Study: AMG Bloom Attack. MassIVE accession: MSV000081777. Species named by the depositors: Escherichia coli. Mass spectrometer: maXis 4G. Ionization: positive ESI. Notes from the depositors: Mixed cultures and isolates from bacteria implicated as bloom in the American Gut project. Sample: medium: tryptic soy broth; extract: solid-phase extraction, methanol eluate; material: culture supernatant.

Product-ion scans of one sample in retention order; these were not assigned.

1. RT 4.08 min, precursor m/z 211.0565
211.0582 999
195.0564 18
192.9549 18
185.0395 36
184.0493 22
184.0279 13
183.0794 39
169.0234 34
168.0469 19
168.0039 13
167.0765 27
161.9228 32
155.0883 39
154.0093 69
148.8795 21
139.0629 27
138.0741 43
138.0470 22
137.0151 31
115.8503 17
114.0439 167
98.0181 49
86.0590 188
84.9203 25

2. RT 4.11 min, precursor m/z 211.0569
211.0569 999
198.9584 13
192.0316 13
188.9273 14
185.0305 16
183.0713 65
169.0069 23
168.0712 15
168.0067 21
167.8868 15
167.0514 22
155.0892 21
154.0142 15
152.9888 11
149.9514 12
141.0407 13
138.0679 30
128.0374 13
124.0231 10
123.0646 17
111.0196 16
98.0198 49
97.0232 16
87.0673 10
86.0608 173
83.0489 11

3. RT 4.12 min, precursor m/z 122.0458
122.0444 173
106.0305 45
105.0264 999
103.0108 65

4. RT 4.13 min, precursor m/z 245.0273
245.0276 999
241.9954 137
217.0479 243
208.0043 115
201.0643 78
198.0483 156
187.0336 55
179.9422 101
179.9182 110
169.0276 78
166.0218 115
156.9174 110
155.0081 87
154.0081 192
153.0088 92
143.9301 92
134.0112 92
130.0189 101
126.0238 69
124.0303 156
120.0308 445
120.0157 151
110.0299 142
98.0210 110
98.0007 115
84.0301 124

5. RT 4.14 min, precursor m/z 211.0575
211.0563 999
194.0336 33
185.0775 28
183.0742 121
181.9763 27
165.0706 19
155.9135 30
154.0075 57
153.0024 11
150.0017 20
140.0885 42
139.0684 17
138.0694 62
137.0124 28
135.0409 23
114.0383 58
114.0061 11
108.9827 18
98.0187 185
97.0225 24
87.0647 24
86.0627 169
86.0462 28
85.9648 16
84.0419 29
74.8955 17

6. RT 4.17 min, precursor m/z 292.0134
292.0124 999
290.0084 58
274.9128 52
265.0429 56
247.0306 47
246.0288 378
244.0105 65
199.9878 39
197.0488 37
178.0132 37
176.9029 36
157.0149 37
156.0199 40
155.0085 44
154.0020 86
153.0595 36
144.0173 110
143.0140 168
142.9919 40
142.0043 126
134.8844 48
130.9885 79
130.0305 52
128.0104 100
114.9997 36
103.0043 37
91.0191 134
84.9334 63

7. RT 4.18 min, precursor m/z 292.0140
292.0115 999
249.9738 39
247.0145 48
246.0275 167
242.0495 56
234.9812 41
234.0394 50
231.8088 43
229.0098 80
217.0007 39
212.0612 59
201.9951 39
196.8978 35
181.9805 89
179.9411 43
176.0011 54
169.9632 46
156.0149 91
155.0072 46
154.0021 63
144.0221 39
143.0092 39
140.9392 39
117.0178 95
107.0387 43
105.0251 48
103.0129 41
91.0153 128

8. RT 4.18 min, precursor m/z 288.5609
256.8362 85
252.0218 156
251.0472 326
241.9192 125
234.0242 146
233.7346 85
231.0060 120
225.0123 105
223.0670 186
206.9162 95
185.9966 105
179.0613 141
178.0593 130
175.0537 110
169.9284 156
164.9400 161
155.0116 95
149.0524 95
142.0197 120
129.9967 95
120.9873 135
120.0309 90
118.0222 120
116.0224 457
110.0287 999
90.9364 115
86.0508 115
83.0262 115

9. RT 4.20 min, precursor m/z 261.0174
261.0175 999
257.0320 116
243.0452 72
233.0091 76
213.8705 96
195.8991 88
188.9735 96
176.0204 120
154.0109 160
141.9951 76
137.0200 88
136.0186 245
132.0266 44
98.9363 96
74.8983 84

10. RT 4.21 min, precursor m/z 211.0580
211.0575 999
195.0462 21
183.0735 83
183.0524 28
173.0210 23
167.0810 31
165.0354 25
160.9236 23
155.0916 19
154.0075 53
153.0032 34
139.0763 19
138.0652 84
129.0123 20
122.9904 19
121.0506 23
114.0485 33
103.0024 28
100.0331 28
99.0233 12
98.0156 71
97.9515 25
86.0623 125

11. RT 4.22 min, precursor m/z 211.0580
211.0556 999
208.8804 27
206.8550 26
194.8876 19
192.8850 22
189.0751 26
183.0794 27
154.0126 22
153.0009 30
151.8777 38
149.9958 18
141.0454 25
139.0735 22
137.9860 24
136.0182 25
127.0356 32
126.0389 20
125.9234 24
125.0249 22
123.9928 20
115.0483 24
114.0437 169
110.0172 28
99.0241 32
98.0196 169
97.9973 24
86.0605 207
80.9989 20

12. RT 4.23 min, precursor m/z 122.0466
122.0463 298
105.0265 999
103.0126 40

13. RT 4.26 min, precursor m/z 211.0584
211.0603 999
207.0379 16
187.0040 31
184.1911 18
183.0763 70
169.9175 23
168.0145 18
165.0329 17
158.9674 18
156.0602 22
156.0189 20
155.0981 32
155.0151 36
154.0198 37
141.0490 28
138.0727 15
137.0178 18
127.0797 21
127.0348 23
126.9872 18
118.0191 16
114.0468 41
109.9997 19
99.0255 29
98.0218 50
96.0035 20
86.0619 263

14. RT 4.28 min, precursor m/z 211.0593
211.0596 999
209.0424 25
195.9939 12
194.0369 14
192.8498 19
188.9624 19
186.9977 30
185.0928 12
184.0850 19
183.0721 42
183.0576 25
167.0844 22
166.0555 34
159.0252 27
155.0221 54
154.0105 57
144.0217 23
143.0047 22
138.0715 46
125.0133 30
122.9170 29
114.0445 48
98.0204 182
87.0662 34
86.0629 140
81.9913 24

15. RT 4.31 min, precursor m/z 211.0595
211.0579 999
206.9323 27
197.0584 34
194.0397 43
187.0107 33
184.0829 38
183.0769 112
168.0107 19
166.9972 27
165.0723 20
161.9371 27
155.0880 21
155.0655 21
155.0132 18
154.0131 32
152.0167 20
150.0362 33
138.0705 70
126.0281 22
114.0461 107
110.0305 33
102.9003 23
98.0158 20
97.9787 29
86.0622 218
83.0525 18
82.0454 39

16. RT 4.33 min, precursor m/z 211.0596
211.0599 999
200.0414 19
195.0126 18
194.0387 21
193.0371 19
189.9403 27
184.0827 19
183.0765 77
155.0901 20
155.0773 22
155.0141 25
154.0126 11
152.9992 31
152.0092 49
149.0020 19
139.0412 31
138.0754 41
136.9788 20
127.0351 48
126.0324 31
114.0439 49
110.0268 21
100.0396 23
98.0183 21
86.0642 193

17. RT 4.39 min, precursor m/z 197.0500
197.0507 999
187.9827 33
174.9047 21
173.0653 25
172.9918 33
170.0738 25
169.0582 44
158.9939 26
157.1172 25
157.0195 18
154.0165 127
152.0466 26
132.0451 34
131.9917 23
128.0000 30
126.9943 21
124.0620 51
124.0271 25
100.0322 26
98.0198 161
97.9542 23
91.0221 23
90.9963 38

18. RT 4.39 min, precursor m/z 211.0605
211.0603 999
194.9750 18
189.9650 17
183.0792 51
182.0257 11
168.0091 19
167.0814 23
166.0519 36
157.0469 23
156.0146 12
155.0121 16
154.0163 79
153.9961 16
148.9887 17
139.0732 29
138.0655 25
114.0446 30
111.9761 25
98.0201 131
95.0429 20
86.0656 111

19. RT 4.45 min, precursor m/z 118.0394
118.0399 999
114.9456 75
114.9109 103
112.9127 106
102.9091 118
94.8964 54

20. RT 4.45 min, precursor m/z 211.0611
211.0614 999
188.1793 13
187.0216 29
184.1586 16
183.0775 86
169.9433 32
167.9937 35
165.9890 32
163.9203 21
159.9953 26
156.0931 18
156.0152 26
155.0909 66
154.0184 29
153.0083 34
141.0484 20
138.0721 134
127.0461 40
114.0452 52
108.9971 28
104.8731 34
98.9333 22
98.0215 179
87.0658 29
86.0618 60
84.9262 40
84.0465 26
81.0080 32

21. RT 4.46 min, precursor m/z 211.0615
211.0599 999
185.0948 28
183.1745 12
183.0716 37
181.9495 17
176.9593 26
175.9637 23
168.9928 21
168.0071 16
166.0584 19
161.9436 24
156.0194 16
155.0930 27
155.0173 45
154.0093 70
153.0053 30
138.0709 19
129.0490 23
125.9338 23
125.0231 18
114.0452 37
113.0632 24
100.0351 24
98.0192 101
86.0655 70
85.0276 21
81.0002 15

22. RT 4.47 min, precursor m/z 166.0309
166.0335 999
161.0036 160
149.0123 103
147.0336 117
146.9810 70
143.9340 94
142.9137 150
139.0677 56
134.0227 127
133.9541 56
125.9379 84
125.0204 117
124.0388 811
123.9893 103
122.9688 108
121.0378 117
121.0126 113
120.0266 75
118.9054 75
118.0275 127
107.0076 113
102.9235 117
95.0232 117
84.9259 839
84.0150 117
83.0260 141

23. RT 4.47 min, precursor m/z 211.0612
211.0609 999
209.2430 19
192.0275 16
187.0399 17
183.0723 51
180.0230 21
169.0306 21
166.1618 20
154.0102 29
153.0054 15
147.0336 16
140.9316 15
139.1733 14
138.0761 34
127.0334 20
126.0172 16
121.0268 11
114.0437 17
111.0401 14
110.9995 20
98.0192 18
98.0080 14
97.9914 13
97.0244 14
96.0124 32
95.0348 23
87.0623 28
86.0618 128

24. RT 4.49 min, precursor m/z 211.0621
211.0604 999
185.0868 77
183.2030 13
183.0828 74
168.9367 28
167.0909 24
166.0611 20
164.0664 22
155.0880 26
155.0591 31
154.0121 97
150.0117 34
141.0177 38
138.0703 29
138.0293 18
130.0153 24
125.0191 20
123.0663 19
114.0419 61
98.0189 46
97.0263 28
86.0632 113
75.9146 16

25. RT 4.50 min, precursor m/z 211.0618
211.0619 999
195.0505 22
194.9863 18
183.0782 115
183.0415 17
171.0448 29
167.0902 22
158.0187 32
157.9509 15
157.0168 24
155.0841 13
155.0259 11
154.0132 57
153.0050 27
138.0750 26
128.9459 26
126.0782 16
114.0478 77
110.0236 20
104.9969 23
98.0193 42
93.0285 20
87.0649 20
86.0626 84

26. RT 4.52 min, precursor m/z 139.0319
139.0326 999
121.0262 324
119.9958 57
109.0249 62
98.9312 47
98.0328 83

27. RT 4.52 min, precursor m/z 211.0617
211.0615 999
193.0037 44
185.0903 47
183.0773 156
182.9378 27
173.9074 50
154.0129 88
153.0067 22
151.0275 38
141.0413 30
140.0894 34
138.0656 28
133.0473 34
132.9011 31
114.0464 64
98.0223 100
86.0645 158
86.0374 34

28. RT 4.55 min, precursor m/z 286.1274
286.1312 75
263.8001 70
260.0957 70
258.9488 75
250.0065 49
230.0663 65
226.9210 77
223.0704 108
222.8902 70
220.0586 46
218.8439 49
211.0692 62
203.8962 83
194.0028 85
186.0451 52
181.9995 80
180.0294 52
170.9756 62
155.0824 134
132.0494 999
132.0260 49
116.0262 201
110.0307 80
95.0248 108
86.0629 955
85.0692 106
81.0387 49
81.0132 62

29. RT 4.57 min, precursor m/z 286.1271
284.0666 44
269.0564 57
251.0475 91
250.9967 53
243.0490 47
240.1375 45
233.1855 63
202.8859 42
202.0793 61
198.9200 59
194.9456 51
178.0682 63
156.0172 53
155.0798 184
132.0507 999
132.0268 42
117.0273 71
116.0305 83
110.0244 85
100.0101 67
86.0642 607
85.0697 45
81.0393 71

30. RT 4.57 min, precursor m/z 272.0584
272.0612 999
255.8895 36
241.1583 73
229.0440 48
226.0818 176
226.0543 61
219.1253 97
207.0064 64
203.9723 79
198.0192 97
182.0261 73
174.8070 64
173.0366 76
171.0298 100
170.0293 339
165.0761 61
162.9924 51
159.0382 61
158.0351 251
157.0269 400
156.0184 215
151.9952 76
143.0159 42
141.0002 82
139.0592 88
127.0011 67
117.0213 73
81.0383 73

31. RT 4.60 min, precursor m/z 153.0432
153.0431 999
137.9677 63
135.0291 82
129.9711 79
123.0454 300
122.0345 101
118.9937 95
113.9190 136
110.0206 89
93.0382 85
84.0471 89
83.0212 70

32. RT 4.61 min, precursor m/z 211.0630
211.0621 999
183.0796 39
178.8819 9
177.0562 12
169.0056 17
168.8370 9
168.0173 24
167.0481 14
166.0586 28
156.1091 10
154.0079 27
151.8799 15
151.0530 13
141.0455 10
141.0040 28
138.0728 38
135.0318 9
125.9407 14
114.0469 33
110.0185 14
101.0255 15
99.0389 11
98.0231 64
87.0642 10
86.0619 128
85.9268 13

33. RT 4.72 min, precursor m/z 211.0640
211.0629 999
202.9661 20
194.0446 38
188.9270 16
186.9911 19
185.0835 14
183.0831 35
170.9780 26
168.0157 19
167.8526 17
167.0914 16
166.0681 25
155.0921 34
154.0134 91
139.0718 15
138.1511 39
138.0782 45
137.0184 49
125.0248 15
123.0003 18
122.0362 26
115.9232 18
114.0493 74
103.9406 15
98.0222 150
86.0648 113
86.0487 18
85.0039 17

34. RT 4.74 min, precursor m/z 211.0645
211.0647 999
199.0178 32
186.8953 24
185.0953 22
183.0812 147
183.0539 22
171.9218 24
165.0714 33
155.0959 46
154.0160 57
153.0126 52
151.0344 27
149.0379 45
147.0609 40
138.0818 67
123.0359 22
114.0472 101
113.0640 24
101.9080 22
100.9225 20
98.0232 125
86.0638 297

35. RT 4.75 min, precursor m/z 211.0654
211.0656 999
195.8605 20
195.0170 19
192.0273 32
185.0853 30
184.9956 36
183.0806 149
175.0516 36
170.0179 27
168.0727 23
166.0334 16
156.0307 32
155.0988 42
155.0064 13
150.0767 19
139.0766 48
138.0757 68
137.0174 37
115.0471 20
114.0579 39
114.0132 27
109.0637 29
98.0219 52
87.0671 22
86.0629 171

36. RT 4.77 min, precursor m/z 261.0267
261.0273 999
259.0543 76
256.9385 133
234.0467 99
222.8770 99
183.0253 57
177.0749 76
172.9093 76
163.9852 52
161.0052 114
146.9781 156
137.0264 80
136.0262 170
130.0076 189
107.0093 355
98.0232 279
84.0515 99

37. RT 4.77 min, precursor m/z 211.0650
211.0646 999
196.0154 24
192.9334 26
192.0179 33
184.1141 18
184.0812 65
183.0811 130
182.9545 35
166.0620 108
164.0435 35
160.9079 45
155.0304 54
154.0253 52
154.0024 39
137.0156 55
135.9989 36
114.0486 102
100.0373 30
98.0175 63
86.0620 99
84.9248 36

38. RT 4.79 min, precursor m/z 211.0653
211.0656 999
206.9411 25
196.8739 19
194.0437 28
183.0753 54
182.9496 33
162.9672 26
156.0965 30
155.0959 25
155.0293 24
154.0153 136
153.0224 27
152.9890 26
150.0136 44
148.9768 27
143.9432 25
139.0822 40
138.0748 37
133.9616 16
133.0276 38
127.0378 21
114.0484 24
98.0253 67
97.9999 26
97.0301 36
87.0620 19
86.0644 107
84.9255 22

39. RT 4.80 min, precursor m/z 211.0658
211.0661 999
194.0418 24
183.0746 48
168.0730 21
155.0939 15
154.0191 39
151.0060 24
150.0086 16
148.9559 24
138.0716 23
114.0476 50
98.0231 160
87.0686 43
86.0630 116
81.0035 23

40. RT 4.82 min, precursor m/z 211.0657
211.0663 999
194.0583 30
188.9706 26
188.0111 15
187.8840 32
184.0842 31
183.0767 97
182.9273 22
177.0390 25
171.0522 27
169.0251 23
168.9309 25
168.9135 33
156.0243 17
155.0977 75
154.0163 89
153.0021 30
151.0123 27
138.0784 42
137.0161 26
114.0480 38
111.0139 41
98.0225 169
94.0332 27
87.0679 27
86.0643 285
86.0362 22
84.0115 28

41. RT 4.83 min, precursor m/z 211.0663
211.0650 999
198.9845 17
183.0817 81
169.0488 23
168.0743 29
167.0495 29
164.0373 24
155.9163 28
155.0180 20
154.0172 48
153.9954 36
153.0077 29
152.9380 42
150.0778 33
139.0814 46
138.0769 93
117.9442 25
114.0456 27
98.0220 125
96.0454 24
86.0640 108

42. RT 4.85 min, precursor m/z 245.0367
245.0382 999
226.1055 85
217.0628 97
215.9920 74
209.0201 116
200.9437 66
191.1035 74
189.9203 81
181.0309 74
179.9608 89
167.0802 174
162.8955 85
161.9486 81
156.0067 101
154.0200 244
148.0253 120
141.0075 77
135.9578 70
132.0556 74
124.0354 120
120.0349 380
116.9262 77
114.9973 70
110.0122 93
98.0214 66
93.0338 101
85.9283 81
84.9308 120

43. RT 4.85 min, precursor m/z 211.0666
211.0660 999
194.0352 24
193.0647 21
188.9355 26
185.0048 29
184.0851 42
183.0809 187
175.0867 19
172.9161 26
169.8945 29
169.0133 21
168.0157 36
155.0982 22
154.9804 18
154.0157 31
153.0060 22
138.0768 23
135.0445 20
122.0251 26
119.0003 19
116.8974 26
115.0512 21
114.0481 61
106.9405 20
98.0222 37
97.0293 25
86.0641 147
84.9301 22

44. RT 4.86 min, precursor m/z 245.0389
245.0398 999
234.9948 77
227.0327 93
217.0564 146
212.0853 222
200.1147 138
197.9908 109
186.8772 69
181.9162 129
179.9073 89
177.9604 85
168.0780 65
154.0194 97
153.9796 93
149.0779 69
143.9426 129
141.0402 109
135.0661 85
133.0015 73
125.0508 109
124.0471 158
120.0334 287
114.9950 235
109.0361 113
98.0209 129
95.0471 93
85.0700 85
83.0495 117

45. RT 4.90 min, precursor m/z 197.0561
197.0574 999
179.9332 17
178.0361 22
174.9099 34
173.0800 26
173.0149 27
172.9092 23
170.0650 34
169.0660 70
161.0143 26
154.8922 24
154.0164 153
153.0494 18
153.0102 19
151.0343 33
150.0358 16
141.0920 19
137.0824 27
137.0243 20
136.8836 20
134.0117 20
131.9019 23
130.0396 16
126.0752 20
124.0476 24
114.9120 22
98.9386 26
98.0233 42

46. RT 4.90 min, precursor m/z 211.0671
211.0667 999
209.0491 23
195.0445 21
189.0555 26
183.0820 135
169.9288 26
169.0484 61
166.0505 32
155.0210 24
154.0156 36
151.0316 30
147.0349 32
140.0932 33
137.0627 31
129.9296 36
114.0491 19
108.9998 36
99.0303 36
98.0229 183
91.0204 30
87.9155 24
87.0659 23
86.0657 276

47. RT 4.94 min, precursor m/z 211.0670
211.0676 999
194.0453 21
192.0315 21
183.0819 122
168.0000 25
167.8906 18
155.1036 15
154.0161 108
153.0089 18
139.0797 21
138.0750 40
114.0498 65
99.0280 20
98.0242 118
87.0519 40
86.0640 146
86.0444 63

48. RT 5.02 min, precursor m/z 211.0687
211.0682 999
193.0282 43
183.0831 131
166.0569 35
155.0960 52
153.0007 32
149.9953 30
149.0114 41
139.9994 30
125.0415 47
114.0465 106
98.0271 139
94.0299 35
86.0638 244
74.8974 33

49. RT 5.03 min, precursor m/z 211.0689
211.0688 999
183.0816 37
168.0302 39
168.0034 25
164.0128 34
155.0962 30
154.0302 33
151.9245 25
147.0346 22
138.0792 152
132.9922 20
127.0386 34
114.0506 30
98.0259 79
86.0656 115
81.0315 22

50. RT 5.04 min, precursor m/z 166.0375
166.0370 755
153.0262 111
144.9302 95
143.9420 259
135.0420 99
126.0302 88
125.0454 88
124.0431 999
121.0399 99
113.0275 103
98.0536 72
84.9307 195
84.0157 103

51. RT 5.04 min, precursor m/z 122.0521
122.0541 205
106.0343 60
105.0316 999
103.0167 47
79.0248 110
